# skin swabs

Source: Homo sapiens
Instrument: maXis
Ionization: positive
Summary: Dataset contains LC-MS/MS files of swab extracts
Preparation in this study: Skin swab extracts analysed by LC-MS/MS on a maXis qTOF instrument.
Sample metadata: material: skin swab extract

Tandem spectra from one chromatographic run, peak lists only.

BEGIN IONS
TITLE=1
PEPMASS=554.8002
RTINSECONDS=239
89.058 72
91.054 89
110.037 97
133.085 304
175.017 83
177.116 96
193.047 999
194.051 76
237.075 349
281.094 119
325.132 145
369.148 72
470.927 74
475.239 72
521.250 76
531.252 104
540.497 81
553.251 121
END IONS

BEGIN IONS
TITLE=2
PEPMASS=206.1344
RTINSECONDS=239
125.987 106
170.115 50
187.079 56
188.131 221
188.190 29
196.136 73
206.137 999
END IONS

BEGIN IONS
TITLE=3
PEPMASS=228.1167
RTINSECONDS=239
123.114 109
145.925 83
181.084 48
183.133 86
186.953 95
188.974 82
209.150 157
211.130 78
228.120 999
END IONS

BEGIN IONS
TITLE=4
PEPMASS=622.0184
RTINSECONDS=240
133.084 757
147.049 687
155.066 999
210.921 687
250.912 640
259.126 671
279.175 617
281.168 820
306.927 749
320.143 843
333.959 711
363.703 671
395.962 640
419.134 601
539.996 711
544.269 640
616.330 624
617.741 921
END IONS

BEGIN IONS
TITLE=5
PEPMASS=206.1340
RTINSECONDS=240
170.114 999
174.945 148
188.123 671
END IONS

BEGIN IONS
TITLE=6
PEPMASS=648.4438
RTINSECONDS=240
90.060 115
117.090 128
131.071 111
133.085 452
147.095 147
185.095 119
205.105 115
228.126 138
237.148 136
301.142 125
364.201 132
418.168 112
441.267 140
607.254 129
629.914 159
631.431 299
646.261 114
648.447 999
END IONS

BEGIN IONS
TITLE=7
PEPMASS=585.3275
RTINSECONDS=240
133.088 248
134.087 73
193.049 999
194.052 225
228.117 201
237.075 384
238.076 71
245.081 71
281.101 114
326.141 68
369.149 63
409.195 72
566.128 68
576.823 94
577.315 103
577.814 68
578.332 66
583.272 71
END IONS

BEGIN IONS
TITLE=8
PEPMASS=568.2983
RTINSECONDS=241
89.058 201
133.084 153
135.081 181
149.021 223
175.095 198
193.047 485
194.049 368
237.074 999
238.171 163
242.112 183
259.056 165
281.100 527
309.184 260
325.127 208
339.202 175
350.159 165
550.281 190
565.345 249
END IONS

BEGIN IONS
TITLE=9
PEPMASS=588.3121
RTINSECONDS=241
133.084 132
149.023 93
177.117 100
188.101 116
193.048 999
194.056 193
221.161 88
237.076 321
238.075 76
281.102 118
306.171 100
349.265 73
369.154 94
400.223 90
404.181 105
437.831 83
567.300 107
588.308 198
END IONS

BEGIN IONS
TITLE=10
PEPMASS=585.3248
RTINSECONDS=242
96.058 278
110.035 281
114.057 272
133.086 265
187.109 256
193.050 999
194.049 265
218.085 281
224.098 253
237.077 618
255.082 371
281.101 247
327.125 265
359.170 259
361.171 331
533.936 281
559.190 240
579.311 290
END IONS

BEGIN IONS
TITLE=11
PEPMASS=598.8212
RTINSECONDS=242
89.059 264
133.085 902
159.101 152
161.076 150
175.096 348
177.111 469
193.048 999
209.029 235
228.121 280
232.127 155
237.075 350
281.104 201
324.177 148
453.110 150
545.237 160
596.316 201
597.289 174
598.827 228
END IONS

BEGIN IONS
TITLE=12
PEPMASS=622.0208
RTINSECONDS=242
89.064 170
124.080 241
133.084 315
193.047 999
228.118 331
237.075 807
267.954 202
279.086 196
290.918 190
298.038 170
393.969 266
453.206 180
456.996 221
539.985 172
540.022 192
543.801 198
614.309 182
619.418 286
END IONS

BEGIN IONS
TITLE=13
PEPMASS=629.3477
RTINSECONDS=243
133.086 262
146.094 205
149.021 154
193.048 999
194.052 157
203.124 148
237.073 974
266.168 125
281.095 129
284.110 136
319.209 130
379.031 130
564.344 120
620.853 166
621.319 134
621.360 171
621.856 191
629.356 742
END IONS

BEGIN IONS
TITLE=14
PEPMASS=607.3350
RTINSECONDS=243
115.076 182
133.083 504
149.022 279
177.109 359
193.048 999
194.052 340
237.075 606
240.098 252
245.135 218
295.201 187
326.135 257
362.201 235
369.118 211
397.238 194
405.148 252
407.047 187
454.083 221
546.307 216
END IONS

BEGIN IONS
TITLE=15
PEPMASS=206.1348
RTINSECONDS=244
76.074 119
114.974 16
128.951 99
170.117 98
206.136 999
END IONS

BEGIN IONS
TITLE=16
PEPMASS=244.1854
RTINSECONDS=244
90.970 24
123.042 68
129.071 74
131.084 50
163.147 193
165.145 74
171.079 26
180.171 72
198.186 24
198.198 28
226.179 999
227.187 20
229.170 19
242.228 13
END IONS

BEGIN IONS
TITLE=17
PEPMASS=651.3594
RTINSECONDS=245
133.084 225
149.019 177
174.070 156
177.108 355
185.093 131
193.048 999
194.050 245
206.134 159
237.072 534
238.076 127
281.104 237
332.179 125
413.172 142
432.783 131
567.822 167
574.401 146
648.442 140
649.449 129
END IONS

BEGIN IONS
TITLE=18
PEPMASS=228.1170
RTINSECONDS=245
138.020 206
209.155 197
209.780 63
228.118 999
END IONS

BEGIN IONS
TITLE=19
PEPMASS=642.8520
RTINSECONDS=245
133.085 177
133.138 98
134.087 111
175.120 114
177.109 193
190.125 123
193.048 999
237.074 537
257.105 97
279.197 273
444.667 99
464.238 98
570.022 109
579.380 111
610.335 128
616.619 109
640.413 114
641.326 105
END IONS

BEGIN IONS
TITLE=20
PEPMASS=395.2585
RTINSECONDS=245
118.085 999
134.089 196
159.941 122
193.050 182
207.099 122
219.119 192
237.077 216
281.098 177
289.173 182
309.207 137
329.086 103
330.174 127
342.074 149
351.152 29
359.156 153
376.220 69
390.112 115
393.193 134
END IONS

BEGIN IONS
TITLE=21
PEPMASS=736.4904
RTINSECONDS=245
133.083 361
184.101 224
221.140 203
222.135 236
225.169 203
237.142 264
252.166 214
292.127 302
293.193 201
332.154 247
346.026 239
379.138 285
486.243 270
709.567 280
716.031 221
734.479 208
734.592 330
736.501 999
END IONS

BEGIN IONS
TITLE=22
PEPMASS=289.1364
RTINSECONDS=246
107.084 184
121.104 199
145.059 189
159.077 224
161.057 880
162.062 247
173.059 364
173.129 192
174.071 252
179.091 189
187.070 827
197.094 202
215.874 229
225.123 309
237.183 284
243.138 999
245.154 227
249.096 192
END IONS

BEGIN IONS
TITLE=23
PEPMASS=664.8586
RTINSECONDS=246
89.059 451
133.085 410
177.103 261
191.063 233
193.046 999
195.124 256
229.148 270
232.126 268
237.076 809
247.119 225
264.143 237
339.890 228
361.189 214
374.201 247
402.011 221
528.197 242
603.330 242
622.025 532
END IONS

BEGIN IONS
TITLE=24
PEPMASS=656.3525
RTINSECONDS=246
87.041 147
124.079 194
130.093 162
133.084 419
177.110 369
193.047 999
194.053 242
198.083 193
237.071 549
238.080 183
249.174 176
327.196 179
421.224 167
475.232 164
483.273 171
508.793 196
615.098 179
654.427 159
END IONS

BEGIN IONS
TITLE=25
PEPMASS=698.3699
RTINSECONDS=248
87.042 135
187.103 113
193.048 999
194.048 156
199.119 116
230.146 123
237.076 737
265.159 143
309.190 169
325.132 279
449.285 107
458.248 113
650.147 124
679.396 109
679.433 143
687.381 170
695.402 168
698.380 275
END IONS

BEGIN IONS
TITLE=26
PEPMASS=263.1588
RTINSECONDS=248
97.066 102
137.089 115
143.088 109
199.142 207
217.158 450
218.165 157
244.139 43
263.162 999
END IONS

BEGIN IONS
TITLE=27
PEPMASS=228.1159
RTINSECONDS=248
170.088 570
183.146 999
END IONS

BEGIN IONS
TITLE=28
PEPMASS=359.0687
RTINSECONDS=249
133.089 64
149.030 51
151.073 44
193.048 999
193.113 38
194.052 137
195.045 26
234.011 30
240.083 25
247.201 32
285.115 29
297.027 29
297.184 39
313.069 84
341.067 83
342.069 54
357.194 27
357.272 41
END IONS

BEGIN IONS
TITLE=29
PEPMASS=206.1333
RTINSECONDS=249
95.050 69
102.054 117
160.134 89
188.125 313
189.092 156
199.985 68
206.137 999
END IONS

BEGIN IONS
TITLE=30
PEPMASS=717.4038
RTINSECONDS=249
193.047 999
193.075 93
237.075 197
238.086 109
265.164 177
277.090 96
294.680 107
300.963 78
303.140 91
317.178 80
324.107 116
369.160 98
390.298 110
470.943 79
580.301 81
591.380 96
683.166 98
708.904 79
END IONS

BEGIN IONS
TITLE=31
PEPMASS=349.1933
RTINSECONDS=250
159.115 181
169.127 156
195.134 217
205.109 157
239.173 213
247.132 112
250.226 133
257.188 913
258.190 278
285.148 128
295.228 242
297.190 120
303.172 113
303.197 120
331.192 298
333.207 198
347.183 234
349.198 999
END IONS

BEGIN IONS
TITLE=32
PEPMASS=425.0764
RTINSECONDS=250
89.056 865
101.060 752
133.112 700
147.096 916
191.150 999
194.043 680
234.114 731
246.141 649
348.858 659
350.150 875
350.210 556
359.209 649
371.262 762
379.329 628
385.047 762
387.240 772
410.340 453
422.354 494
END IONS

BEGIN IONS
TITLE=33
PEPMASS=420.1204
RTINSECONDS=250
103.075 96
133.961 97
149.020 115
193.047 999
194.055 164
213.138 107
237.077 324
238.077 157
341.059 204
349.131 133
358.177 116
359.076 370
383.274 144
385.091 931
386.091 107
387.251 116
399.141 94
403.106 157
END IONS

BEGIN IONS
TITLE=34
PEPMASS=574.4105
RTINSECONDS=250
133.086 164
137.044 175
174.066 217
177.109 500
194.024 186
205.138 191
245.123 182
269.117 191
284.141 188
297.131 188
366.300 195
506.949 197
538.800 215
548.861 230
557.385 261
563.337 173
572.811 326
574.418 999
END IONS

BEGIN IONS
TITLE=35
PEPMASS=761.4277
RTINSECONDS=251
120.077 155
133.082 296
177.115 153
193.048 999
203.052 182
237.076 269
281.106 237
301.090 156
313.168 147
325.127 208
353.228 160
427.789 182
684.294 155
744.381 158
752.916 388
753.406 147
754.453 175
761.428 539
END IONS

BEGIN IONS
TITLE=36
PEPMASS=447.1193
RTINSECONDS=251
89.055 56
102.064 55
193.045 327
237.075 999
238.076 180
275.101 50
341.062 90
342.070 53
359.074 59
385.088 581
385.126 71
386.096 54
394.122 49
429.073 96
429.119 579
430.116 120
430.159 48
431.116 63
END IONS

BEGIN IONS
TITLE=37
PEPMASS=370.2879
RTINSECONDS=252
123.117 999
125.093 438
154.160 474
174.101 288
189.134 355
198.101 366
213.129 299
253.162 438
269.189 433
288.210 376
293.030 386
311.140 355
327.226 556
333.197 757
333.230 422
336.170 340
337.210 340
353.226 391
END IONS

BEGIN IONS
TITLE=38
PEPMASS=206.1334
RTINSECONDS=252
126.084 62
145.934 62
170.112 64
206.137 999
END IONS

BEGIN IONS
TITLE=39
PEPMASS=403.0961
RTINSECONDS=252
193.050 773
194.049 740
203.131 308
220.153 296
237.074 999
268.069 300
290.984 263
313.872 275
315.128 271
342.100 197
342.241 214
349.190 296
359.070 263
360.064 321
368.201 288
369.217 197
385.100 629
387.234 238
END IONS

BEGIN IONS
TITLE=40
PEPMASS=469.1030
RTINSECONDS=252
80.947 125
89.058 130
133.085 288
149.018 90
199.094 85
199.122 110
210.111 107
215.128 120
235.162 90
237.080 82
240.144 89
376.207 101
382.111 104
388.109 94
427.216 84
458.290 87
467.379 97
469.109 999
END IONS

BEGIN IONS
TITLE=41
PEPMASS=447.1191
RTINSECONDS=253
110.036 244
177.113 459
193.047 703
221.192 261
237.072 479
255.068 217
281.095 313
297.219 190
300.140 187
321.152 217
338.041 195
341.061 187
385.088 999
386.081 212
429.127 368
430.125 210
431.116 286
445.257 254
END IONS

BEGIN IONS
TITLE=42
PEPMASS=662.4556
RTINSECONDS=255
113.061 172
177.049 270
177.103 172
195.126 199
221.136 170
240.113 228
279.178 214
287.683 180
301.840 212
457.771 197
459.226 197
541.339 212
645.433 306
653.367 178
659.878 216
660.087 189
660.448 247
662.465 999
END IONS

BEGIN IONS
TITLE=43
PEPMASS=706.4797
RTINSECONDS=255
103.073 838
124.081 757
133.083 631
147.101 999
175.100 706
177.105 994
206.152 394
235.106 399
269.191 454
294.966 409
373.178 464
404.120 414
507.147 454
539.297 389
549.155 575
569.761 429
588.133 540
689.476 822
END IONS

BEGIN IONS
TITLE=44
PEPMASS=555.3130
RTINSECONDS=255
89.059 808
133.083 999
145.085 274
164.106 277
177.112 908
193.046 979
194.058 288
212.137 294
221.131 508
237.084 322
238.080 400
265.168 537
281.102 422
282.104 283
309.191 442
357.166 277
380.235 288
541.252 285
END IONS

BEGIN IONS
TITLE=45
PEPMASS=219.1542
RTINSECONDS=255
89.059 131
109.107 82
109.901 87
127.071 71
127.108 582
145.121 174
201.147 999
202.154 168
213.969 81
219.153 38
END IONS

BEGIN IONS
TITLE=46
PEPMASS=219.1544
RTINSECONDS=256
127.110 636
128.115 65
163.130 97
201.102 63
201.147 999
201.186 34
202.149 50
203.147 64
219.156 121
END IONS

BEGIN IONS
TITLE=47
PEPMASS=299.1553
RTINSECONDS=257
97.063 865
141.083 505
173.131 999
215.112 651
225.161 505
227.177 561
239.177 752
253.188 584
255.191 977
282.205 820
283.205 483
297.186 584
END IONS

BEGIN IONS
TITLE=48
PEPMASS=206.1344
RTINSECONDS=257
95.045 82
96.082 189
124.075 128
138.127 153
142.122 131
161.075 68
165.138 163
170.107 92
206.138 999
END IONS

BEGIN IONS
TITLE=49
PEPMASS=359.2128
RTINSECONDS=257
83.021 250
132.080 173
138.997 282
212.053 194
217.964 259
256.882 273
299.161 999
300.158 402
301.207 259
319.226 546
325.133 191
338.104 314
339.176 215
340.189 288
341.199 247
342.180 200
347.246 235
357.201 188
END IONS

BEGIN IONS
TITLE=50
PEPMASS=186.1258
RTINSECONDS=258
145.101 571
163.108 650
164.114 602
168.100 999
172.119 841
END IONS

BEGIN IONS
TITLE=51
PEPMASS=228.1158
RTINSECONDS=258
113.960 268
141.958 132
145.926 123
154.992 119
169.073 123
187.119 427
188.123 166
190.014 51
222.022 109
228.118 999
END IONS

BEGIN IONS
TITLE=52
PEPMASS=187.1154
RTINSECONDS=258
125.987 437
127.090 999
145.927 677
146.956 578
163.112 776
169.117 710
END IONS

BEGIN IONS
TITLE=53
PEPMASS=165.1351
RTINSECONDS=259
96.079 52
111.115 328
138.126 999
139.134 118
152.963 36
156.131 49
165.137 356
END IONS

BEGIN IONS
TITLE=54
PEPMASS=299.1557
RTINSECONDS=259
139.062 223
145.101 267
148.114 171
159.118 193
171.077 153
180.084 186
195.116 250
197.129 256
210.947 169
211.241 180
223.141 186
238.163 228
244.138 162
246.143 241
252.176 156
255.215 147
283.170 322
297.186 999
END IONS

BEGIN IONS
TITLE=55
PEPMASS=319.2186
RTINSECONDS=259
167.120 401
178.085 289
203.179 413
219.095 393
227.195 369
242.198 309
255.209 381
255.231 409
256.212 365
259.176 550
264.165 313
272.202 297
273.218 381
275.166 999
277.175 714
301.066 325
301.215 710
319.217 598
END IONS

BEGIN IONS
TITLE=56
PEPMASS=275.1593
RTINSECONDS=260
91.051 22
107.047 22
119.086 19
133.060 31
147.079 99
153.084 20
153.102 16
159.080 20
161.097 21
161.134 18
163.106 17
173.095 27
211.147 35
227.047 19
229.158 78
230.157 16
231.179 37
275.163 999
END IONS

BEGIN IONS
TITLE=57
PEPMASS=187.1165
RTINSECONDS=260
147.101 92
163.114 71
163.936 43
187.119 999
END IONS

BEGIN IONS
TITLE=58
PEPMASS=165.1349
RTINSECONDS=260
82.064 165
84.959 183
111.116 607
121.098 40
138.126 999
139.125 177
165.135 356
END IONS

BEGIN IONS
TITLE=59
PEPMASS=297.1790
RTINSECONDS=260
96.916 145
169.101 331
177.124 588
195.119 313
209.125 290
227.106 448
239.122 439
251.176 350
257.241 233
275.988 275
277.189 290
279.269 327
281.234 280
294.001 210
297.182 999
END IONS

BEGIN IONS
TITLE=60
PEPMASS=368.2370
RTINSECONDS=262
161.136 179
168.074 179
187.075 154
197.129 166
233.029 186
243.090 381
244.089 159
259.119 999
287.191 215
305.070 365
305.205 211
315.204 213
323.080 213
333.205 206
349.193 211
351.208 340
354.091 179
366.220 310
END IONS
